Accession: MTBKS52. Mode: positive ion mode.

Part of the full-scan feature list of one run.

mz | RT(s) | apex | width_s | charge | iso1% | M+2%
124.035 | 80 | 3.8e1 | 3 | - | - | -
261.050 | 80 | 3.7e1 | 4 | - | - | -
185.002 | 81 | 6.5e1 | 4 | - | - | -
129.015 | 81 | 4.2e1 | 9 | - | - | -
189.034 | 81 | 2.7e1 | 13 | - | - | -
111.004 | 81 | 1.4e1 | 6 | - | - | -
113.961 | 82 | 1.7e1 | 8 | - | - | -
130.964 | 82 | 1.7e1 | 5 | - | - | -
123.039 | 83 | 3.8e1 | 4 | - | - | -
158.955 | 83 | 2.0e1 | 5 | - | - | -
419.961 | 83 | 1.4e1 | 5 | - | - | -
141.957 | 84 | 2.4e1 | 11 | - | - | -
127.033 | 84 | 2.3e1 | 5 | - | - | -
115.035 | 84 | 2.3e1 | 9 | - | - | -
133.028 | 85 | 7.6e1 | 7 | - | - | -
130.043 | 87 | 3.8e1 | 3 | - | - | -
277.028 | 89 | 7.2e1 | 7 | - | - | -
125.019 | 89 | 4.8e1 | 4 | - | - | -
141.012 | 90 | 4.8e1 | 5 | - | - | -
227.009 | 90 | 4.6e1 | 5 | - | - | -
228.045 | 90 | 2.8e1 | 4 | - | - | -
449.961 | 90 | 7.1e1 | 5 | - | - | -
450.975 | 90 | 5.8e1 | 3 | 1 | 42 | -
143.031 | 90 | 5.4e1 | 6 | - | - | -
222.057 | 90 | 5.0e1 | 4 | - | - | -
588.047 | 91 | 2.8e1 | 5 | - | - | -
454.975 | 91 | 1.7e1 | 5 | - | - | -
440.972 | 91 | 6.9e1 | 4 | - | - | -
407.020 | 91 | 3.4e1 | 4 | - | - | -
189.035 | 91 | 2.5e1 | 6 | - | - | -
157.010 | 92 | 6.4e1 | 8 | - | - | -
148.056 | 92 | 4.2e1 | 11 | - | - | -
115.036 | 92 | 1.6e1 | 7 | - | - | -
215.010 | 92 | 5.0e1 | 5 | - | - | -
263.007 | 92 | 1.7e1 | 4 | - | - | -
263.948 | 93 | 3.0e1 | 9 | - | - | -
175.020 | 93 | 3.0e1 | 13 | - | - | -
229.149 | 93 | 5.5e1 | 5 | - | - | -
130.046 | 93 | 5.1e1 | 12 | - | - | -
261.049 | 94 | 2.6e1 | 3 | - | - | -
287.971 | 94 | 2.0e1 | 6 | - | - | -
189.031 | 94 | 1.5e1 | 5 | - | - | -
673.160 | 94 | 6.6e1 | 5 | 1 | 32 | -
338.087 | 94 | 3.2e1 | 5 | - | - | -
158.957 | 95 | 2.4e1 | 3 | - | - | -
544.128 | 95 | 2.4e1 | 4 | - | - | -
169.012 | 96 | 2.1e1 | 5 | - | - | -
153.034 | 97 | 1.5e1 | 6 | - | - | -
129.012 | 98 | 2.2e1 | 5 | - | - | -
124.042 | 98 | 1.5e1 | 7 | - | - | -
127.034 | 99 | 2.0e1 | 5 | - | - | -
127.037 | 99 | 1.6e1 | 18 | - | - | -
113.960 | 100 | 2.3e1 | 14 | - | - | -
130.962 | 102 | 2.9e1 | 14 | - | - | -
170.080 | 103 | 1.6e1 | 8 | - | - | -
524.177 | 103 | 1.6e1 | 10 | - | - | -
182.077 | 104 | 7.1e1 | 10 | - | - | -
348.056 | 105 | 3.5e1 | 6 | - | - | -
141.955 | 107 | 4.5e1 | 17 | - | - | -
166.055 | 108 | 6.7e1 | 3 | - | - | -
124.045 | 108 | 5.5e1 | 4 | - | - | -
121.060 | 108 | 3.0e1 | 4 | - | - | -
337.089 | 108 | 1.8e1 | 5 | - | - | -
696.055 | 108 | 6.7e1 | 3 | - | - | -
313.563 | 108 | 2.2e1 | 4 | - | - | -
697.068 | 109 | 4.5e1 | 3 | - | - | -
646.139 | 109 | 2.3e1 | 3 | - | - | -
148.047 | 109 | 1.6e1 | 3 | - | - | -
113.031 | 110 | 5.9e1 | 5 | - | - | -
158.957 | 110 | 3.9e1 | 12 | - | - | -
130.965 | 110 | 2.2e1 | 6 | - | - | -
128.946 | 110 | 2.4e1 | 4 | - | - | -
524.180 | 111 | 4.8e1 | 4 | - | - | -
230.157 | 111 | 1.6e1 | 5 | - | - | -
538.115 | 113 | 8.0e1 | 2 | - | - | -
298.561 | 113 | 6.9e1 | 3 | 2 | 27 | -
346.048 | 113 | 5.6e1 | 2 | - | - | -
290.973 | 113 | 4.8e1 | 4 | - | - | -
119.046 | 113 | 4.2e1 | 4 | - | - | -
243.046 | 113 | 3.1e1 | 3 | - | - | -
148.051 | 113 | 1.6e1 | 5 | - | - | -
104.107 | 113 | 1.5e1 | 7 | - | - | -
219.130 | 113 | 3.8e1 | 3 | - | - | -
213.974 | 113 | 3.7e1 | 7 | - | - | -
221.088 | 113 | 2.5e1 | 4 | - | - | -
152.058 | 113 | 2.1e1 | 4 | - | - | -
242.554 | 113 | 1.9e1 | 3 | - | - | -
379.033 | 113 | 1.6e1 | 3 | - | - | -
241.148 | 114 | 6.8e1 | 10 | - | - | -
113.960 | 114 | 3.2e1 | 8 | - | - | -
170.039 | 115 | 4.7e1 | 5 | - | - | -
189.122 | 115 | 2.3e1 | 3 | - | - | -
169.009 | 116 | 3.1e1 | 5 | - | - | -
128.951 | 116 | 1.9e1 | 4 | - | - | -
260.157 | 118 | 5.0e1 | 3 | - | - | -
133.103 | 118 | 3.5e1 | 3 | - | - | -
121.059 | 119 | 3.4e1 | 5 | - | - | -
649.190 | 120 | 1.8e1 | 4 | - | - | -
233.144 | 121 | 4.3e1 | 2 | - | - | -
781.289 | 121 | 1.7e1 | 3 | - | - | -
116.067 | 122 | 4.3e1 | 6 | - | - | -
258.138 | 122 | 3.5e1 | 5 | - | - | -
284.093 | 122 | 5.2e1 | 4 | - | - | -
385.243 | 122 | 2.4e1 | 3 | - | - | -
133.101 | 123 | 7.1e1 | 4 | - | - | -
141.955 | 125 | 4.3e1 | 7 | - | - | -
261.142 | 126 | 4.0e1 | 3 | - | - | -
184.055 | 126 | 2.9e1 | 3 | - | - | -
334.155 | 127 | 7.2e1 | 4 | - | - | -
241.146 | 127 | 3.2e1 | 3 | - | - | -
230.151 | 127 | 1.4e1 | 6 | - | - | -
158.957 | 128 | 7.6e1 | 14 | - | - | -
113.963 | 129 | 3.9e1 | 5 | - | - | -
123.039 | 129 | 1.7e1 | 5 | - | - | -
166.076 | 130 | 1.4e1 | 4 | - | - | -
261.135 | 131 | 7.3e1 | 3 | - | - | -
186.951 | 132 | 2.1e1 | 6 | - | - | -
150.050 | 134 | 1.7e1 | 3 | - | - | -
177.098 | 135 | 1.8e1 | 4 | - | - | -
489.232 | 135 | 4.2e1 | 4 | - | - | -
491.187 | 135 | 3.2e1 | 4 | - | - | -
323.060 | 135 | 2.8e1 | 5 | 2 | 36 | -
206.095 | 135 | 1.9e1 | 3 | - | - | -
128.946 | 136 | 4.0e1 | 5 | - | - | -
203.133 | 136 | 7.0e1 | 3 | - | - | -
111.016 | 137 | 1.6e1 | 3 | - | - | -
141.051 | 137 | 1.5e1 | 3 | - | - | -
145.928 | 137 | 1.4e1 | 7 | - | - | -
356.019 | 138 | 2.5e1 | 4 | - | - | -
539.118 | 138 | 1.7e1 | 3 | - | - | -
109.025 | 138 | 1.5e1 | 4 | - | - | -
189.118 | 139 | 6.1e1 | 3 | 1 | 17 | -
130.964 | 139 | 4.2e1 | 23 | - | - | -
286.134 | 140 | 4.6e1 | 4 | - | - | -
139.034 | 141 | 2.8e1 | 4 | - | - | -
215.132 | 142 | 2.8e1 | 6 | - | - | -
314.174 | 142 | 2.7e1 | 3 | - | - | -
297.102 | 142 | 2.1e1 | 3 | - | - | -
271.071 | 142 | 5.1e1 | 3 | - | - | -
128.947 | 142 | 3.9e1 | 8 | - | - | -
120.072 | 144 | 1.7e1 | 6 | - | - | -
111.019 | 144 | 1.4e1 | 3 | - | - | -
158.958 | 144 | 7.9e1 | 6 | - | - | -
113.961 | 144 | 4.7e1 | 23 | - | - | -
179.046 | 144 | 3.9e1 | 4 | - | - | -
186.950 | 144 | 2.4e1 | 11 | - | - | -
162.018 | 144 | 1.8e1 | 7 | - | - | -
321.090 | 145 | 6.6e1 | 3 | - | - | -
535.124 | 145 | 2.0e1 | 4 | - | - | -
305.114 | 145 | 7.9e1 | 4 | - | - | -
121.083 | 145 | 3.5e1 | 2 | - | - | -
179.042 | 145 | 3.3e1 | 7 | - | - | -
187.057 | 146 | 3.5e1 | 4 | - | - | -
138.056 | 147 | 1.6e1 | 3 | - | - | -
141.956 | 147 | 3.6e1 | 20 | 1 | 11 | -
554.712 | 147 | 1.6e1 | 3 | - | - | -
443.153 | 149 | 4.4e1 | 4 | - | - | -
128.950 | 149 | 4.2e1 | 13 | - | - | -
215.139 | 149 | 2.3e1 | 7 | - | - | -
452.156 | 149 | 3.4e1 | 4 | - | - | -
186.955 | 150 | 1.7e1 | 4 | - | - | -
149.055 | 153 | 4.5e1 | 3 | - | - | -
103.051 | 153 | 4.8e1 | 4 | - | - | -
452.167 | 153 | 3.5e1 | 3 | - | - | -
107.046 | 153 | 2.0e1 | 2 | - | - | -
188.032 | 154 | 2.0e1 | 3 | - | - | -
137.057 | 155 | 4.9e1 | 4 | - | - | -
402.228 | 155 | 2.0e1 | 3 | - | - | -
434.153 | 155 | 7.1e1 | 5 | - | - | -
745.357 | 156 | 5.0e1 | 7 | - | - | -
206.038 | 156 | 2.9e1 | 3 | - | - | -
348.166 | 156 | 2.2e1 | 5 | - | - | -
130.966 | 157 | 3.3e1 | 5 | - | - | -
317.169 | 158 | 3.3e1 | 3 | - | - | -
169.047 | 158 | 3.0e1 | 3 | - | - | -
158.959 | 158 | 8.0e1 | 11 | - | - | -
117.100 | 158 | 1.5e1 | 3 | - | - | -
155.028 | 159 | 3.8e1 | 3 | - | - | -
141.953 | 159 | 3.0e1 | 5 | - | - | -
203.131 | 159 | 7.1e1 | 2 | - | - | -
195.115 | 159 | 4.2e1 | 3 | - | - | -
261.042 | 159 | 3.1e1 | 5 | - | - | -
157.131 | 159 | 1.8e1 | 3 | - | - | -
165.052 | 160 | 5.1e1 | 3 | - | - | -
171.060 | 160 | 3.1e1 | 3 | - | - | -
261.031 | 160 | 2.8e1 | 4 | - | - | -
130.962 | 160 | 4.6e1 | 21 | - | - | -
282.141 | 160 | 3.6e1 | 4 | - | - | -
123.039 | 160 | 2.6e1 | 4 | - | - | -
113.960 | 162 | 4.0e1 | 4 | - | - | -
184.092 | 162 | 2.1e1 | 2 | - | - | -
221.120 | 162 | 6.7e1 | 3 | - | - | -
186.951 | 163 | 2.3e1 | 8 | - | - | -
286.163 | 163 | 2.2e1 | 4 | - | - | -
290.169 | 164 | 2.4e1 | 4 | - | - | -
128.947 | 165 | 3.8e1 | 9 | - | - | -
158.956 | 165 | 6.6e1 | 3 | - | - | -
128.951 | 165 | 3.9e1 | 5 | - | - | -
141.957 | 165 | 3.3e1 | 6 | - | - | -
405.142 | 166 | 5.0e1 | 8 | - | - | -
516.214 | 166 | 3.0e1 | 6 | - | - | -
406.133 | 166 | 1.9e1 | 4 | - | - | -
516.223 | 167 | 3.2e1 | 5 | - | - | -
274.175 | 167 | 2.9e1 | 6 | - | - | -
158.077 | 167 | 2.4e1 | 4 | - | - | -
322.199 | 167 | 4.5e1 | 4 | - | - | -
186.956 | 169 | 3.2e1 | 8 | - | - | -
111.015 | 170 | 1.9e1 | 8 | - | - | -
189.115 | 173 | 3.4e1 | 2 | - | - | -
141.953 | 173 | 2.9e1 | 4 | - | - | -
145.925 | 173 | 1.4e1 | 11 | - | - | -
344.173 | 174 | 1.9e1 | 4 | - | - | -
179.123 | 175 | 1.4e1 | 5 | - | - | -
342.209 | 176 | 5.8e1 | 3 | 1 | 23 | -
243.128 | 176 | 5.7e1 | 2 | - | - | -
229.148 | 177 | 3.5e1 | 8 | - | - | -
158.958 | 179 | 8.2e1 | 29 | - | - | -
111.019 | 179 | 2.0e1 | 3 | - | - | -
584.181 | 183 | 5.2e1 | 3 | - | - | -
217.064 | 183 | 2.0e1 | 3 | - | - | -
157.999 | 183 | 1.7e1 | 13 | - | - | -
231.166 | 185 | 7.5e1 | 3 | - | - | -
253.110 | 185 | 6.1e1 | 3 | - | - | -
111.017 | 185 | 2.0e1 | 5 | - | - | -
206.037 | 185 | 1.5e1 | 5 | - | - | -
116.068 | 185 | 1.4e1 | 7 | - | - | -
113.961 | 186 | 5.1e1 | 55 | - | - | -
130.963 | 186 | 3.6e1 | 20 | - | - | -
147.048 | 186 | 1.4e1 | 5 | - | - | -
229.147 | 187 | 7.8e1 | 6 | - | - | -
157.081 | 188 | 2.2e1 | 3 | - | - | -
141.956 | 191 | 3.0e1 | 7 | - | - | -
186.954 | 191 | 2.2e1 | 6 | - | - | -
146.057 | 192 | 5.4e1 | 3 | - | - | -
159.086 | 192 | 1.9e1 | 4 | - | - | -
130.058 | 192 | 1.8e1 | 4 | - | - | -
281.091 | 192 | 6.3e1 | 3 | - | - | -
353.076 | 193 | 7.3e1 | 3 | - | - | -
249.066 | 193 | 4.7e1 | 5 | - | - | -
411.089 | 193 | 3.7e1 | 4 | - | - | -
165.051 | 193 | 2.9e1 | 3 | - | - | -
295.158 | 194 | 6.7e1 | 2 | - | - | -
111.018 | 194 | 2.2e1 | 8 | - | - | -
267.126 | 194 | 4.8e1 | 3 | - | - | -
158.082 | 194 | 2.0e1 | 3 | - | - | -
237.118 | 195 | 5.0e1 | 4 | - | - | -
128.949 | 195 | 4.1e1 | 13 | - | - | -
166.082 | 195 | 2.0e1 | 2 | - | - | -
562.230 | 196 | 6.3e1 | 4 | - | - | -
186.948 | 196 | 2.5e1 | 3 | - | - | -
420.129 | 197 | 7.9e1 | 2 | - | - | -
338.080 | 198 | 7.7e1 | 3 | - | - | -
130.963 | 198 | 4.4e1 | 6 | - | - | -
332.202 | 198 | 1.5e1 | 5 | - | - | -
171.060 | 199 | 5.2e1 | 2 | - | - | -
514.040 | 199 | 2.0e1 | 3 | - | - | -
464.177 | 199 | 1.7e1 | 2 | - | - | -
111.018 | 201 | 2.2e1 | 5 | - | - | -
359.242 | 201 | 1.4e1 | 3 | - | - | -
581.142 | 202 | 3.1e1 | 4 | - | - | -
190.042 | 202 | 2.9e1 | 3 | - | - | -
163.095 | 202 | 1.9e1 | 4 | - | - | -
145.083 | 202 | 1.4e1 | 3 | - | - | -
347.125 | 203 | 3.3e1 | 2 | - | - | -
259.103 | 204 | 2.3e1 | 7 | - | - | -
599.142 | 204 | 7.1e1 | 5 | 1 | 37 | -
147.037 | 205 | 4.5e1 | 5 | - | - | -
147.042 | 205 | 4.2e1 | 5 | 1 | 12 | -
186.954 | 205 | 2.2e1 | 3 | - | - | -
788.212 | 208 | 6.9e1 | 3 | - | - | -
130.965 | 208 | 3.7e1 | 10 | - | - | -
265.152 | 208 | 2.0e1 | 4 | - | - | -
197.075 | 208 | 4.8e1 | 3 | - | - | -
158.003 | 208 | 1.6e1 | 4 | - | - | -
583.149 | 210 | 6.2e1 | 3 | - | - | -
128.949 | 210 | 4.6e1 | 30 | - | - | -
186.947 | 210 | 2.2e1 | 5 | - | - | -
141.956 | 211 | 3.6e1 | 21 | - | - | -
457.099 | 213 | 7.6e1 | 4 | - | - | -
127.070 | 213 | 4.9e1 | 2 | - | - | -
743.177 | 214 | 5.2e1 | 4 | - | - | -
117.089 | 214 | 5.1e1 | 2 | - | - | -
147.046 | 214 | 1.5e1 | 3 | - | - | -
681.062 | 216 | 4.1e1 | 2 | - | - | -
1183.254 | 216 | 3.8e1 | 3 | - | - | -
680.046 | 217 | 4.5e1 | 4 | - | - | -
635.058 | 217 | 4.1e1 | 3 | - | - | -
495.294 | 217 | 3.3e1 | 5 | - | - | -
600.608 | 217 | 1.4e1 | 2 | - | - | -
130.962 | 218 | 3.9e1 | 6 | - | - | -
295.157 | 219 | 6.4e1 | 4 | - | - | -
369.115 | 219 | 2.8e1 | 2 | - | - | -
186.946 | 219 | 2.5e1 | 5 | - | - | -
613.139 | 219 | 2.4e1 | 4 | - | - | -
728.198 | 220 | 2.9e1 | 3 | - | - | -
437.173 | 220 | 2.6e1 | 8 | - | - | -
431.092 | 220 | 3.5e1 | 4 | - | - | -
111.016 | 220 | 2.5e1 | 12 | - | - | -
845.190 | 220 | 1.4e1 | 5 | - | - | -
141.958 | 221 | 2.7e1 | 7 | - | - | -
489.086 | 221 | 2.2e1 | 4 | - | - | -
773.186 | 222 | 8.2e1 | 4 | - | - | -
112.957 | 223 | 1.5e1 | 6 | - | - | -
743.187 | 224 | 5.5e1 | 7 | - | - | -
113.963 | 224 | 4.7e1 | 8 | - | - | -
420.750 | 225 | 2.1e1 | 4 | - | - | -
407.164 | 225 | 4.4e1 | 2 | - | - | -
668.321 | 225 | 3.3e1 | 3 | - | - | -
111.982 | 225 | 1.6e1 | 3 | - | - | -
667.835 | 226 | 3.8e1 | 3 | - | - | -
391.182 | 226 | 1.8e1 | 5 | - | - | -
157.996 | 226 | 1.4e1 | 8 | - | - | -
452.148 | 227 | 4.9e1 | 3 | - | - | -
683.060 | 228 | 2.2e1 | 4 | - | - | -
1217.180 | 228 | 3.1e1 | 3 | - | - | -
675.078 | 228 | 2.4e1 | 5 | - | - | -
608.092 | 229 | 6.9e1 | 6 | 2 | 66 | -
614.123 | 229 | 4.5e1 | 6 | - | - | -
177.047 | 230 | 2.7e1 | 6 | - | - | -
186.949 | 230 | 2.3e1 | 5 | - | - | -
473.235 | 231 | 3.0e1 | 5 | - | - | -
338.539 | 231 | 2.5e1 | 5 | - | - | -
635.054 | 231 | 6.4e1 | 6 | - | - | -
1743.402 | 231 | 6.1e1 | 6 | - | - | -
597.133 | 231 | 4.4e1 | 3 | - | - | -
988.300 | 231 | 3.9e1 | 3 | - | - | -
609.099 | 231 | 3.5e1 | 3 | - | - | -
1193.251 | 232 | 2.6e1 | 3 | - | - | -
189.121 | 232 | 3.0e1 | 3 | - | - | -
600.595 | 232 | 2.3e1 | 4 | - | - | -
548.140 | 233 | 6.8e1 | 3 | - | - | -
619.076 | 233 | 3.6e1 | 4 | - | - | -
1747.330 | 233 | 2.0e1 | 3 | - | - | -
1763.335 | 233 | 1.9e1 | 4 | - | - | -
587.131 | 234 | 7.2e1 | 3 | - | - | -
757.178 | 234 | 3.8e1 | 3 | - | - | -
659.108 | 235 | 1.8e1 | 4 | - | - | -
611.733 | 235 | 6.6e1 | 3 | - | - | -
1243.264 | 236 | 6.6e1 | 3 | - | - | -
667.077 | 236 | 5.7e1 | 5 | - | - | -
1884.328 | 236 | 5.0e1 | 3 | 1 | 107 | -
627.145 | 236 | 7.3e1 | 3 | - | - | -
635.100 | 236 | 2.1e1 | 4 | - | - | -
447.077 | 237 | 5.0e1 | 2 | - | - | -
516.121 | 237 | 4.6e1 | 4 | - | - | -
545.025 | 237 | 3.0e1 | 2 | - | - | -
349.136 | 237 | 3.0e1 | 6 | - | - | -
705.081 | 237 | 1.4e1 | 3 | - | - | -
788.196 | 237 | 2.9e1 | 3 | - | - | -
325.126 | 238 | 3.6e1 | 4 | - | - | -
111.019 | 238 | 1.7e1 | 3 | - | - | -
727.188 | 238 | 7.7e1 | 2 | - | - | -
640.757 | 238 | 3.7e1 | 4 | - | - | -
128.949 | 239 | 4.0e1 | 11 | - | - | -
355.057 | 240 | 2.2e1 | 5 | - | - | -
583.136 | 240 | 3.6e1 | 3 | - | - | -
175.144 | 240 | 1.5e1 | 2 | - | - | -
130.963 | 241 | 4.9e1 | 9 | - | - | -
207.128 | 241 | 4.2e1 | 4 | - | - | -
443.126 | 242 | 3.4e1 | 3 | - | - | -
697.160 | 242 | 1.4e1 | 4 | - | - | -
442.117 | 242 | 5.8e1 | 4 | - | - | -
660.785 | 242 | 3.9e1 | 3 | - | - | -
127.072 | 242 | 3.6e1 | 3 | - | - | -
111.015 | 242 | 2.6e1 | 10 | - | - | -
357.108 | 243 | 3.9e1 | 4 | - | - | -
654.286 | 243 | 2.3e1 | 3 | - | - | -
903.222 | 243 | 1.7e1 | 3 | - | - | -
416.218 | 243 | 4.6e1 | 3 | - | - | -
1129.273 | 244 | 6.8e1 | 3 | - | - | -
603.093 | 244 | 4.0e1 | 3 | - | - | -
1295.178 | 244 | 5.6e1 | 3 | - | - | -
733.034 | 245 | 5.6e1 | 3 | - | - | -
701.072 | 245 | 4.0e1 | 3 | - | - | -
699.099 | 246 | 7.2e1 | 2 | - | - | -
843.069 | 246 | 2.5e1 | 3 | - | - | -
186.958 | 247 | 1.8e1 | 2 | - | - | -
151.034 | 247 | 4.9e1 | 3 | - | - | -
471.080 | 247 | 4.9e1 | 2 | - | - | -
613.140 | 249 | 2.1e1 | 5 | - | - | -
566.635 | 249 | 6.6e1 | 5 | - | - | -
619.058 | 249 | 6.1e1 | 5 | - | - | -
565.882 | 249 | 3.5e1 | 3 | - | - | -
664.051 | 250 | 5.2e1 | 5 | - | - | -
1749.334 | 250 | 3.1e1 | 3 | - | - | -
592.094 | 250 | 6.9e1 | 3 | 2 | 66 | -
1131.281 | 250 | 6.3e1 | 3 | - | - | -
1167.225 | 250 | 2.9e1 | 4 | - | - | -
584.103 | 250 | 2.3e1 | 5 | - | - | -
303.133 | 251 | 6.5e1 | 2 | - | - | -
111.018 | 251 | 1.7e1 | 3 | - | - | -
181.045 | 252 | 4.8e1 | 4 | - | - | -
603.095 | 252 | 3.1e1 | 3 | - | - | -
970.183 | 252 | 2.5e1 | 3 | - | - | -
939.233 | 252 | 1.5e1 | 4 | - | - | -
757.204 | 253 | 7.6e1 | 3 | - | - | -
113.960 | 253 | 5.3e1 | 11 | - | - | -
141.955 | 253 | 2.7e1 | 14 | - | - | -
433.106 | 253 | 1.9e1 | 4 | - | - | -
177.049 | 254 | 2.4e1 | 4 | - | - | -
